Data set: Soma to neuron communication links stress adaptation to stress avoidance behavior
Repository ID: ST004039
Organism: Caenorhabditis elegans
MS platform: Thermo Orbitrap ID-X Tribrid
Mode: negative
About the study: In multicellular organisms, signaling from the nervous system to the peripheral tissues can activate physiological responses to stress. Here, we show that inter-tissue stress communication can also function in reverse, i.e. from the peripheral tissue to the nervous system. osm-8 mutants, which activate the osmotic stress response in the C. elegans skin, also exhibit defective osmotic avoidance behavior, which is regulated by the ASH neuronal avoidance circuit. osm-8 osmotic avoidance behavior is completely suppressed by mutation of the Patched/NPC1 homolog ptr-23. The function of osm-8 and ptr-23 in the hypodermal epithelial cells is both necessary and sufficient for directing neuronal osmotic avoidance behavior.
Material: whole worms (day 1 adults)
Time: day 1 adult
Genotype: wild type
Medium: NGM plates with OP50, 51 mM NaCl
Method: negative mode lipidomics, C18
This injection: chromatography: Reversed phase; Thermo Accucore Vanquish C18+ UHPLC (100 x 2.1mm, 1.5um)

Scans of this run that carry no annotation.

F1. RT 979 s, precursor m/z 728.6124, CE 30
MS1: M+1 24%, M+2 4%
78.9589:22 81.0666:14 118.8599:3 140.0117:100 165.8061:4 174.8776:4 267.2334:13 269.2483:26 279.2327:39 279.2686:4 281.2486:58 282.2514:5 295.2658:13 322.1634:4 464.3175:5 466.3302:10

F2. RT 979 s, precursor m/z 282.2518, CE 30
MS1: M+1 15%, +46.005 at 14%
64.8016:6 76.7356:7 82.8816:7 99.4693:7 103.5952:7 136.5045:7 162.1876:6 282.2516:100

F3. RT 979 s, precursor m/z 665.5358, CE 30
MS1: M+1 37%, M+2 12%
70.2058:81 93.1844:88 120.7774:100 125.6632:81 288.8541:90 334.1685:86 386.2406:86

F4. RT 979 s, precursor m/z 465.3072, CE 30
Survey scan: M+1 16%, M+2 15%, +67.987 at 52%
59.0137:100 355.2371:17 405.2881:58

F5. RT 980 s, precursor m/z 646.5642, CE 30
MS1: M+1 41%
159.6389:100 430.0667:100

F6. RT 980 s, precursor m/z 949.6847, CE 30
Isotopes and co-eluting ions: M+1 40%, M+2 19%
138.1201:3 154.0270:3 222.7726:3 298.0705:3 949.6855:100

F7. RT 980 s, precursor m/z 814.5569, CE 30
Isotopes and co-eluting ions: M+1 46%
241.2172:30 269.2502:100 281.2527:27 283.2652:82 295.2644:69 309.2809:61 310.2823:69 311.2915:28 732.5551:37

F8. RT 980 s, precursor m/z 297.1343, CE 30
249.8503:100

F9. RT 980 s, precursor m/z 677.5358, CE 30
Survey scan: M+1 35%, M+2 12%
127.1770:94 159.0049:100 293.9916:93 342.2146:88

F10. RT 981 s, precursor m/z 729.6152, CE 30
78.9588:22 81.0664:11 140.0117:100 267.2325:13 269.2461:4 270.2544:3 279.2340:7 280.2375:6 281.2478:11 282.2520:6

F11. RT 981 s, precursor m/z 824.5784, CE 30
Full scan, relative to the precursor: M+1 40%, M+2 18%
281.2486:100 282.2516:5 460.3204:4 478.3301:9 742.5767:33 743.5826:3

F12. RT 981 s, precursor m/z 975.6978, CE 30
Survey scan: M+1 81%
141.0167:100 151.0144:9 163.0739:10 168.0441:27 259.0475:8 265.9491:9 336.3128:11 590.0779:10 819.6667:58 820.6681:10
